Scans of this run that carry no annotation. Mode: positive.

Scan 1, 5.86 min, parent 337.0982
{mz:335.2236 rel:100 / mz:331.1737 rel:68 / mz:264.9740 rel:61 / mz:177.1144 rel:58 / mz:323.0849 rel:56 / mz:294.9521 rel:54 / mz:127.0435 rel:51 / mz:187.0833 rel:47 / mz:283.8906 rel:46 / mz:260.0411 rel:44 / mz:125.0201 rel:42 / mz:133.0636 rel:42 / mz:291.2802 rel:40 / mz:207.1417 rel:37 / mz:265.2140 rel:37 / mz:312.9039 rel:37 / mz:215.9905 rel:35 / mz:228.9770 rel:35}

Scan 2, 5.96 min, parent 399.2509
{mz:299.1601 rel:100 / mz:399.2544 rel:51 / mz:199.0727 rel:50 / mz:101.0970 rel:37 / mz:337.1997 rel:13 / mz:296.2952 rel:10 / mz:355.2084 rel:10 / mz:305.1858 rel:9 / mz:300.1734 rel:8 / mz:338.2133 rel:7 / mz:228.9820 rel:6 / mz:365.1974 rel:6 / mz:359.1045 rel:5 / mz:83.0829 rel:5 / mz:200.0766 rel:5 / mz:149.0558 rel:5 / mz:267.0007 rel:5 / mz:341.2704 rel:5}

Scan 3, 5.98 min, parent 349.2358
{mz:349.2354 rel:100 / mz:303.1953 rel:11 / mz:287.1220 rel:11 / mz:297.1057 rel:10 / mz:192.1133 rel:9 / mz:337.2058 rel:9 / mz:248.0212 rel:9 / mz:300.1499 rel:8 / mz:237.1188 rel:8 / mz:347.2536 rel:8 / mz:116.9867 rel:8 / mz:97.0269 rel:7 / mz:236.1368 rel:7 / mz:219.0118 rel:6 / mz:251.0285 rel:6 / mz:333.1707 rel:6 / mz:222.0784 rel:6 / mz:237.0331 rel:6}

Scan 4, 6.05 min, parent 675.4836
{mz:349.2384 rel:100 / mz:350.2393 rel:25 / mz:341.0501 rel:7 / mz:349.0364 rel:7 / mz:539.5617 rel:7 / mz:372.0630 rel:7 / mz:518.7664 rel:7 / mz:631.3254 rel:7 / mz:253.0717 rel:6 / mz:331.1641 rel:6 / mz:355.2131 rel:6 / mz:424.1132 rel:6 / mz:635.7220 rel:6 / mz:482.0426 rel:5 / mz:535.0782 rel:5 / mz:397.0732 rel:5 / mz:551.7810 rel:5 / mz:642.2538 rel:5}

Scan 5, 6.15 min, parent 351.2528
{mz:351.2509 rel:100 / mz:349.2338 rel:18 / mz:349.1775 rel:3 / mz:303.1338 rel:3 / mz:349.3250 rel:3 / mz:219.1274 rel:3 / mz:266.2547 rel:2 / mz:81.0694 rel:2 / mz:125.0005 rel:2 / mz:348.7484 rel:2 / mz:109.0988 rel:2 / mz:277.1604 rel:2 / mz:98.9693 rel:2 / mz:318.1006 rel:2 / mz:319.1773 rel:2 / mz:339.0991 rel:2 / mz:210.1017 rel:2 / mz:249.2254 rel:2}

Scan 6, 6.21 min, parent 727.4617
{mz:727.4618 rel:100 / mz:641.3501 rel:20 / mz:184.0740 rel:16 / mz:586.4930 rel:12 / mz:607.9431 rel:12 / mz:291.8337 rel:11 / mz:336.1366 rel:9 / mz:638.9250 rel:9 / mz:664.1278 rel:9 / mz:200.1019 rel:9 / mz:280.2997 rel:9 / mz:212.9191 rel:9 / mz:418.8698 rel:8 / mz:419.1845 rel:8 / mz:427.8469 rel:8 / mz:542.4924 rel:8 / mz:666.9767 rel:8 / mz:494.6625 rel:8}

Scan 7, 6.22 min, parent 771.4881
{mz:771.4919 rel:100 / mz:340.6519 rel:14 / mz:184.0782 rel:13 / mz:723.5996 rel:10 / mz:391.2406 rel:10 / mz:738.4286 rel:9 / mz:450.5468 rel:9 / mz:355.7527 rel:8 / mz:742.5092 rel:8 / mz:373.2133 rel:8 / mz:123.0451 rel:8 / mz:213.1090 rel:8 / mz:699.4052 rel:7 / mz:201.1089 rel:7 / mz:231.1324 rel:7 / mz:526.0844 rel:7 / mz:739.4385 rel:7 / mz:344.9012 rel:7}

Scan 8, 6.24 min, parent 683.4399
{mz:683.4379 rel:100 / mz:597.3369 rel:6 / mz:186.0894 rel:4 / mz:661.3745 rel:4 / mz:501.1579 rel:3 / mz:560.4640 rel:3 / mz:248.2162 rel:3 / mz:324.1736 rel:3 / mz:655.2008 rel:3 / mz:288.9900 rel:3 / mz:447.1966 rel:3 / mz:626.0211 rel:3 / mz:518.2112 rel:2 / mz:680.4875 rel:2 / mz:136.0094 rel:2 / mz:215.1173 rel:2 / mz:244.1243 rel:2 / mz:319.1791 rel:2}

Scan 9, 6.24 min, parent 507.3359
{mz:507.3302 rel:100 / mz:214.1186 rel:14 / mz:142.0298 rel:11 / mz:129.1109 rel:10 / mz:504.8456 rel:10 / mz:205.1269 rel:10 / mz:217.1989 rel:9 / mz:181.0096 rel:9 / mz:96.0756 rel:9 / mz:133.9235 rel:9 / mz:265.1394 rel:9 / mz:287.2782 rel:8 / mz:445.1711 rel:8 / mz:391.2509 rel:8 / mz:504.1469 rel:8 / mz:505.3102 rel:7 / mz:140.9588 rel:7 / mz:266.2083 rel:7}

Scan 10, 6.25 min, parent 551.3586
{mz:551.3549 rel:100 / mz:247.0255 rel:9 / mz:171.0631 rel:7 / mz:245.7991 rel:7 / mz:307.2608 rel:7 / mz:113.1006 rel:6 / mz:506.3090 rel:6 / mz:177.0076 rel:5 / mz:243.0255 rel:5 / mz:353.1546 rel:5 / mz:86.0959 rel:5 / mz:483.4746 rel:5 / mz:217.0535 rel:5 / mz:319.0717 rel:5 / mz:337.0145 rel:5 / mz:169.1031 rel:5 / mz:162.9185 rel:4 / mz:466.2720 rel:4}

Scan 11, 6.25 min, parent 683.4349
{mz:683.4358 rel:100 / mz:597.3277 rel:5 / mz:588.0737 rel:2 / mz:512.7157 rel:2 / mz:614.9365 rel:2 / mz:315.1862 rel:2 / mz:545.4955 rel:2 / mz:680.4918 rel:2 / mz:257.2038 rel:2 / mz:363.2398 rel:2 / mz:259.1163 rel:2 / mz:402.2522 rel:2 / mz:206.9685 rel:2 / mz:649.0305 rel:2 / mz:608.0193 rel:2 / mz:539.4855 rel:1 / mz:237.0354 rel:1 / mz:381.6604 rel:1}

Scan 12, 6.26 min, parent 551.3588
{mz:551.3561 rel:100 / mz:465.2420 rel:11 / mz:199.0952 rel:6 / mz:462.2725 rel:5 / mz:463.6763 rel:5 / mz:534.3426 rel:4 / mz:270.1982 rel:4 / mz:428.0420 rel:4 / mz:498.2933 rel:4 / mz:170.0876 rel:4 / mz:204.0936 rel:4 / mz:323.8825 rel:4 / mz:218.9250 rel:4 / mz:358.1350 rel:4 / mz:519.4310 rel:4 / mz:106.0494 rel:3 / mz:289.2900 rel:3 / mz:472.0936 rel:3}

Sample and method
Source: Homo sapiens
Instrument: impact
Preparation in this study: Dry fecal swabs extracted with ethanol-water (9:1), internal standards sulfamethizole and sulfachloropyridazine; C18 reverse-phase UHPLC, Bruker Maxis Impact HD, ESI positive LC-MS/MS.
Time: day 6
Material: feces
Clinical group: healthy
Extract: ethanol-water (9:1)
Method: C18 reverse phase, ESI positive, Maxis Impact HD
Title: Malawi Legume Study
Accession: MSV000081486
